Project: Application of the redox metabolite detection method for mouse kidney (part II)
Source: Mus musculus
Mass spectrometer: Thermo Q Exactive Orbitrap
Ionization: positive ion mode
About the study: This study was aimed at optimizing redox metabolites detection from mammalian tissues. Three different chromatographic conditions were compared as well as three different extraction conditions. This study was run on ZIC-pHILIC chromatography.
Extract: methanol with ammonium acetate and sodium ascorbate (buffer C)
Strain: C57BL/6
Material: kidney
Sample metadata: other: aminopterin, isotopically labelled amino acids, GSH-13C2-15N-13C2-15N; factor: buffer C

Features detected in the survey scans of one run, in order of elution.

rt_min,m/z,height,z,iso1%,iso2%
10.61,347.229,1.6e5,-,-,-
10.61,239.066,1.5e5,-,-,-
10.61,222.108,1.4e5,-,-,-
10.61,280.066,1.4e5,-,-,-
10.61,311.164,1.3e5,-,-,-
10.61,473.904,1.1e5,-,-,-
10.61,253.103,1.1e5,-,-,-
10.61,524.927,1.1e5,-,-,-
10.61,346.088,1.0e5,-,-,-
10.61,424.102,1.0e5,-,-,-
10.61,256.928,1.0e5,-,-,-
10.61,441.058,9.6e4,-,-,-
10.61,128.107,9.3e4,-,-,-
10.61,234.144,8.8e4,-,-,-
10.61,159.149,8.7e4,-,-,-
10.61,238.086,8.6e4,-,-,-
10.61,443.943,8.4e4,-,-,-
10.61,150.112,8.2e4,-,-,-
10.61,195.968,7.9e4,-,-,-
10.61,424.986,7.2e4,-,-,-
10.61,329.182,7.1e4,-,-,-
10.64,347.072,8.7e5,-,-,-
10.64,353.065,7.2e5,1,13,-
10.64,402.056,3.5e5,-,-,-
10.64,434.142,3.3e5,-,-,-
10.64,212.032,2.6e5,-,-,-
10.64,455.094,2.3e5,-,-,-
10.64,305.109,1.8e5,-,-,-
10.64,209.059,1.7e5,-,-,-
10.64,278.063,1.5e5,-,-,-
10.64,459.902,1.3e5,-,-,-
10.64,379.936,1.2e5,-,-,-
10.64,309.075,1.2e5,-,-,-
10.64,306.095,1.2e5,-,-,-
10.64,392.130,1.2e5,-,-,-
10.64,253.118,1.1e5,-,-,-
10.64,211.200,1.0e5,-,-,-
10.64,200.032,9.0e4,-,-,-
10.64,457.926,8.7e4,-,-,-
10.64,335.054,8.3e4,-,-,-
10.64,145.050,7.6e4,-,-,-
10.68,109.028,2.3e5,-,-,-
10.68,303.118,1.6e5,-,-,-
10.68,401.918,1.5e5,-,-,-
10.68,170.021,1.4e5,-,-,-
10.68,430.862,1.4e5,-,-,-
10.71,335.074,6.2e5,-,-,-
10.71,300.038,4.4e5,-,-,-
10.71,339.103,4.2e5,-,-,-
10.71,283.019,3.0e5,-,-,-
10.71,263.052,2.4e5,-,-,-
10.71,336.057,2.2e5,-,-,-
10.71,369.054,1.8e5,-,-,-
10.71,321.952,9.6e4,-,-,-
10.71,186.149,7.4e4,-,-,-
10.75,631.150,1.0e6,1,22,-
10.75,333.177,4.1e5,-,-,-
10.75,257.077,3.5e5,-,-,-
10.75,746.636,1.7e5,-,-,-
10.75,290.086,1.3e5,-,-,-
10.75,265.103,9.9e4,-,-,-
10.75,290.171,8.3e4,-,-,-
10.79,383.229,6.6e5,1,22,-
10.79,746.469,3.7e5,-,-,-
10.79,522.203,3.6e5,-,-,-
10.79,325.160,3.5e5,-,-,-
10.79,887.127,3.2e5,1,29,-
10.79,688.972,2.7e5,-,-,-
10.79,279.047,2.4e5,-,-,-
10.79,444.067,2.3e5,-,-,-
10.79,360.140,1.8e5,-,-,-
10.79,814.057,1.5e5,-,-,-
10.79,257.053,1.4e5,-,-,-
10.79,304.150,1.3e5,-,-,-
10.79,653.131,1.3e5,-,-,-
10.79,304.186,1.3e5,-,-,-
10.79,330.079,1.3e5,-,-,-
10.79,459.115,1.3e5,-,-,-
10.79,312.116,1.3e5,-,-,-
10.79,297.144,1.2e5,-,-,-
10.79,266.033,1.1e5,-,-,-
10.79,414.971,9.8e4,-,-,-
10.79,432.066,9.5e4,-,-,-
10.79,207.159,8.4e4,-,-,-
10.79,162.099,8.2e4,-,-,-
10.82,274.176,8.5e5,-,-,-
10.82,260.160,8.3e5,-,-,-
10.82,337.088,7.9e5,-,-,-
10.82,340.088,7.0e5,1,14,-
10.82,380.112,5.8e5,1,23,-
10.82,348.140,4.4e5,-,-,-
10.82,364.098,3.7e5,-,-,-
10.82,289.175,2.5e5,-,-,-
10.82,261.037,2.0e5,-,-,-
10.82,688.896,2.0e5,-,-,-
10.82,112.050,1.9e5,-,-,-
10.82,163.075,1.6e5,-,-,-
10.82,122.027,1.3e5,-,-,-
10.82,235.169,1.1e5,-,-,-
10.82,814.329,1.1e5,-,-,-
10.82,106.050,1.0e5,-,-,-
10.82,76.039,1.0e5,-,-,-
10.82,278.087,1.0e5,-,-,-
10.82,84.044,9.5e4,-,-,-
10.82,84.081,8.7e4,-,-,-
10.82,151.096,8.7e4,-,-,-
10.82,278.994,7.1e4,-,-,-
10.84,746.219,3.8e5,-,-,-
10.86,219.005,7.4e5,-,-,-
10.86,273.037,7.1e5,-,-,-
10.86,237.016,6.5e5,-,-,-
10.86,261.071,6.4e5,1,12,-
10.86,233.149,5.8e5,-,-,-
10.86,339.140,5.5e5,-,-,-
10.86,313.029,5.3e5,-,-,-
10.86,275.171,4.1e5,-,-,-
10.86,527.159,3.6e5,-,-,-
10.86,377.112,3.5e5,-,-,-
10.86,275.087,3.1e5,-,-,-
10.86,230.042,2.1e5,-,-,-
10.86,279.155,2.0e5,-,-,-
10.86,235.129,1.4e5,-,-,-
10.86,140.995,1.2e5,-,-,-
10.86,279.071,1.1e5,-,-,-
10.86,528.187,1.0e5,-,-,-
10.86,353.120,9.6e4,-,-,-
10.86,237.028,9.1e4,-,-,-
10.86,171.100,8.9e4,-,-,-
10.86,530.151,8.6e4,-,-,-
10.89,411.074,8.5e5,-,-,-
10.89,226.128,4.9e5,-,-,-
10.89,453.198,4.4e5,1,24,-
10.89,219.026,4.1e5,-,-,-
10.89,308.127,3.2e5,1,31,-
10.89,469.050,2.4e5,-,-,-
10.89,260.044,2.2e5,-,-,-
10.89,260.076,2.1e5,-,-,-
10.89,252.053,1.7e5,-,-,-
10.89,947.962,1.7e5,-,-,-
10.89,214.047,1.6e5,-,-,-
10.89,386.146,1.3e5,-,-,-
10.89,442.930,1.2e5,-,-,-
10.89,255.026,1.1e5,-,-,-
10.89,191.139,9.8e4,-,-,-
10.89,322.077,7.9e4,-,-,-
10.91,746.385,5.1e5,-,-,-
10.91,746.302,3.9e5,-,-,-
10.91,746.135,2.9e5,-,-,-
10.93,508.003,5.5e5,-,-,-
10.93,562.155,4.4e5,1,20,-
10.93,389.068,4.3e5,-,-,-
10.93,689.049,4.1e5,-,-,-
10.93,948.214,3.7e5,2,74,-
10.93,254.087,3.6e5,-,-,-
10.93,411.114,3.0e5,-,-,-
10.93,152.071,2.9e5,-,-,-
10.93,367.098,2.9e5,-,-,-
10.93,346.041,2.7e5,-,-,-
10.93,338.119,2.1e5,-,-,-
10.93,348.056,2.1e5,-,-,-
10.93,448.120,1.9e5,-,-,-
10.93,529.972,1.8e5,-,-,-
10.93,279.112,1.7e5,-,-,-
10.93,147.113,1.7e5,-,-,-
10.93,244.066,1.7e5,-,-,-
10.93,948.965,1.7e5,-,-,-
10.93,421.156,1.5e5,-,-,-
10.93,427.040,1.5e5,-,-,-
10.93,304.067,1.4e5,-,-,-
10.93,404.214,1.3e5,-,-,-
10.93,525.017,1.2e5,-,-,-
10.93,330.166,1.1e5,-,-,-
10.93,391.102,1.0e5,-,-,-
10.96,258.144,9.5e5,-,-,-
10.96,210.061,9.3e5,-,-,-
10.96,368.121,6.1e5,-,-,-
10.96,257.124,4.2e5,-,-,-
10.96,400.146,3.6e5,-,-,-
10.96,948.465,3.6e5,-,-,-
10.96,315.095,3.2e5,-,-,-
10.96,246.145,2.8e5,-,-,-
10.96,273.144,2.6e5,-,-,-
10.96,303.047,2.2e5,-,-,-
10.96,255.101,2.2e5,-,-,-
10.96,176.037,1.9e5,-,-,-
10.96,389.080,1.9e5,-,-,-
10.96,144.065,1.9e5,-,-,-
10.96,482.108,1.8e5,-,-,-
10.96,261.144,1.7e5,-,-,-
10.96,311.054,1.6e5,-,-,-
10.96,190.034,1.2e5,-,-,-
10.96,414.105,1.1e5,-,-,-
10.96,230.027,1.0e5,-,-,-
11.00,422.036,9.8e5,1,12,29
11.00,589.045,6.2e5,1,20,-
11.00,387.064,3.8e5,-,-,-
11.00,313.066,2.8e5,-,-,-
11.00,331.077,2.1e5,-,-,-
11.00,274.014,2.0e5,-,-,-
11.00,349.088,1.9e5,-,-,-
11.00,97.028,1.3e5,-,-,-
11.00,303.082,1.3e5,-,-,-
11.00,192.168,7.9e4,-,-,-
11.00,180.110,7.0e4,-,-,-
11.04,252.992,4.4e5,-,-,-
11.04,814.146,3.0e5,-,-,-
11.04,654.061,2.9e5,-,-,-
11.04,412.052,2.0e5,-,-,-
11.04,746.636,2.0e5,-,-,-
11.04,162.112,1.5e5,-,-,-
11.04,611.026,1.4e5,-,-,-
11.04,160.060,1.4e5,-,-,-
11.04,417.007,1.2e5,-,-,-
11.04,567.063,1.1e5,-,-,-
11.04,460.145,7.4e4,-,-,-
11.07,395.025,5.1e5,-,-,-
11.07,104.100,3.2e5,-,-,-
11.07,746.554,2.8e5,-,-,-
11.07,104.114,1.8e5,-,-,-
11.07,481.124,1.4e5,-,-,-
11.07,165.088,1.4e5,-,-,-
11.07,271.140,1.3e5,-,-,-
11.07,186.149,1.3e5,-,-,-
11.07,359.070,1.2e5,-,-,-
11.07,261.181,1.2e5,-,-,-
11.07,251.000,9.5e4,-,-,-
11.07,335.054,9.2e4,-,-,-
11.11,506.099,4.3e5,-,-,-
11.11,307.150,3.4e5,-,-,-
11.11,689.125,2.3e5,-,-,-
11.11,500.100,2.2e5,-,-,-
11.11,265.139,2.0e5,-,-,-
11.11,391.182,1.6e5,-,-,-
11.11,358.090,1.6e5,-,-,-
11.11,356.106,1.3e5,-,-,-
11.11,118.086,1.3e5,-,-,-
11.11,86.060,9.7e4,-,-,-
11.11,214.180,7.5e4,-,-,-
11.14,334.124,7.7e5,-,-,-
11.14,727.123,5.5e5,-,-,-
11.14,483.182,3.3e5,-,-,-
11.14,288.155,3.1e5,-,-,-
11.14,182.081,2.8e5,-,-,-
11.14,538.083,2.8e5,-,-,-
11.14,715.219,2.6e5,-,-,-
11.14,749.105,1.8e5,-,-,-
11.14,616.051,1.6e5,-,-,-
11.14,291.119,1.1e5,-,-,-
11.14,136.076,9.9e4,-,-,-
11.18,152.056,8.3e5,-,-,-
11.18,104.135,5.3e5,-,-,-
11.18,347.167,5.3e5,-,-,-
11.18,766.065,4.0e5,-,-,-
11.18,305.182,4.0e5,-,-,-
11.18,403.171,2.9e5,-,-,-
11.18,721.171,2.6e5,-,-,-
11.18,290.146,2.1e5,-,-,-
11.18,505.084,1.9e5,-,-,-
11.18,442.042,1.9e5,-,-,-
11.18,295.150,1.9e5,-,-,-
11.18,247.165,1.9e5,-,-,-
11.18,375.115,1.7e5,-,-,-
11.18,181.008,1.5e5,-,-,-
11.18,448.167,1.4e5,-,-,-
11.18,293.170,1.2e5,-,-,-
11.18,237.108,9.0e4,-,-,-
11.22,148.114,2.4e5,-,-,-
11.22,104.119,2.4e5,-,-,-
11.22,104.097,2.0e5,-,-,-
11.22,401.119,1.7e5,-,-,-
11.22,128.107,1.2e5,-,-,-
11.22,196.133,7.6e4,-,-,-
11.25,296.043,3.3e5,-,-,-
11.25,261.155,3.1e5,-,-,-
11.25,392.166,2.8e5,-,-,-
11.25,283.019,2.3e5,-,-,-
11.25,339.059,1.9e5,-,-,-
11.25,130.086,1.8e5,-,-,-
11.25,318.025,1.3e5,-,-,-
11.25,82.675,1.3e5,-,-,-
11.25,155.107,1.1e5,-,-,-
11.25,82.674,8.9e4,-,-,-
11.29,187.000,5.7e5,-,-,-
11.29,235.128,3.4e5,-,-,-
11.29,399.224,2.9e5,-,-,-
11.29,278.063,2.8e5,-,-,-
11.29,606.132,2.4e5,-,-,-
11.29,104.094,2.1e5,-,-,-
11.29,301.079,2.1e5,-,-,-
11.29,104.117,2.1e5,-,-,-
11.29,746.135,1.7e5,-,-,-
11.29,243.026,1.7e5,-,-,-
11.29,127.039,1.6e5,-,-,-
11.29,208.982,1.5e5,-,-,-
11.29,790.152,1.5e5,-,-,-
11.29,227.115,1.4e5,-,-,-
11.29,275.135,1.4e5,-,-,-
11.29,140.995,1.3e5,-,-,-
11.29,484.018,1.3e5,-,-,-
11.29,122.027,1.2e5,-,-,-
11.29,104.126,1.1e5,-,-,-
11.29,342.091,1.1e5,-,-,-
11.29,120.065,9.2e4,-,-,-
11.32,105.104,9.9e5,-,-,-
11.32,320.108,7.1e5,-,-,-
11.32,104.112,6.8e5,-,-,-
11.32,485.010,5.0e5,1,16,-
11.32,298.052,3.5e5,-,-,-
11.32,471.059,2.9e5,-,-,-
11.32,234.144,2.3e5,-,-,-
11.32,225.016,2.2e5,-,-,-
11.32,90.091,1.2e5,-,-,-
11.32,260.076,1.1e5,-,-,-
11.32,102.055,1.0e5,-,-,-
11.32,227.100,1.0e5,-,-,-
11.36,483.015,8.1e5,-,-,-
11.36,669.162,4.0e5,1,32,-
11.36,352.117,2.3e5,-,-,-
11.36,306.129,2.0e5,-,-,-
11.36,104.120,1.9e5,-,-,-
11.36,260.197,1.1e5,-,-,-
11.36,540.230,9.5e4,-,-,-
11.40,299.085,6.9e5,-,-,-
11.40,507.123,5.1e5,-,-,-
11.40,385.208,4.7e5,-,-,-
11.40,465.052,3.5e5,-,-,-
11.40,691.144,3.0e5,-,-,-
11.40,315.058,1.9e5,-,-,-
11.40,268.096,1.8e5,-,-,-
11.40,495.060,1.6e5,-,-,-
11.40,689.125,1.6e5,-,-,-
11.40,519.170,1.4e5,-,-,-
11.40,335.135,1.3e5,-,-,-
11.40,589.147,1.2e5,-,-,-
11.40,244.071,1.0e5,-,-,-
11.40,273.119,8.7e4,-,-,-
11.40,321.112,7.6e4,-,-,-
11.43,145.097,6.8e5,-,-,-
11.43,537.099,2.8e5,-,-,-
11.43,249.144,2.7e5,-,-,-
11.43,325.143,2.1e5,-,-,-
11.43,104.136,1.7e5,-,-,-
11.43,416.202,1.5e5,-,-,-
11.43,274.139,1.5e5,-,-,-
11.43,72.081,8.3e4,-,-,-
11.43,115.123,7.2e4,-,-,-
11.47,233.124,1.0e6,1,10,-
11.47,146.165,4.8e5,-,-,-
11.47,263.087,4.1e5,-,-,-
11.47,128.071,3.9e5,-,-,-
11.47,346.126,3.2e5,-,-,-
11.47,228.196,2.5e5,-,-,-
11.47,321.051,1.9e5,-,-,-
11.47,389.068,1.9e5,-,-,-
11.47,281.029,1.6e5,-,-,-
11.47,385.015,1.6e5,-,-,-
11.47,297.122,1.5e5,-,-,-
11.47,384.093,1.4e5,-,-,-
11.47,332.331,1.3e5,-,-,-
11.47,337.087,1.2e5,-,-,-
11.47,349.083,1.2e5,-,-,-
11.47,328.075,1.1e5,-,-,-
11.47,104.099,1.1e5,-,-,-
11.47,383.093,1.0e5,-,-,-
11.47,182.084,9.7e4,-,-,-
11.47,321.176,8.4e4,-,-,-
11.47,162.099,8.4e4,-,-,-
11.47,211.200,7.4e4,-,-,-
11.47,378.998,7.4e4,-,-,-
11.47,189.135,7.0e4,-,-,-
11.50,104.104,8.7e5,-,-,-
11.50,332.109,5.3e5,-,-,-
11.50,405.127,3.5e5,-,-,-
11.50,306.093,2.7e5,-,-,-
11.50,287.038,2.5e5,-,-,-
11.50,104.114,2.3e5,-,-,-
11.50,667.083,1.7e5,-,-,-
11.50,553.169,1.5e5,-,-,-
11.50,350.119,1.3e5,-,-,-
11.50,529.105,1.0e5,-,-,-
11.50,301.150,8.9e4,-,-,-
11.50,402.162,8.9e4,-,-,-
11.54,333.084,3.9e5,-,-,-
11.54,177.087,2.0e5,-,-,-
11.54,314.095,1.4e5,-,-,-
11.54,290.098,1.1e5,-,-,-
11.54,246.001,9.5e4,-,-,-
11.54,336.140,8.7e4,-,-,-
11.54,82.014,8.6e4,-,-,-
11.54,115.075,7.2e4,-,-,-
11.54,320.145,7.2e4,-,-,-
11.58,262.139,9.4e5,1,10,-
11.58,287.135,6.3e5,1,11,-
11.58,261.037,5.3e5,-,-,-
11.58,269.116,3.6e5,-,-,-
11.58,307.161,3.1e5,-,-,-
11.58,355.019,2.7e5,-,-,-
11.58,689.048,2.4e5,-,-,-
11.58,213.084,1.4e5,-,-,-
11.58,240.142,7.2e4,-,-,-
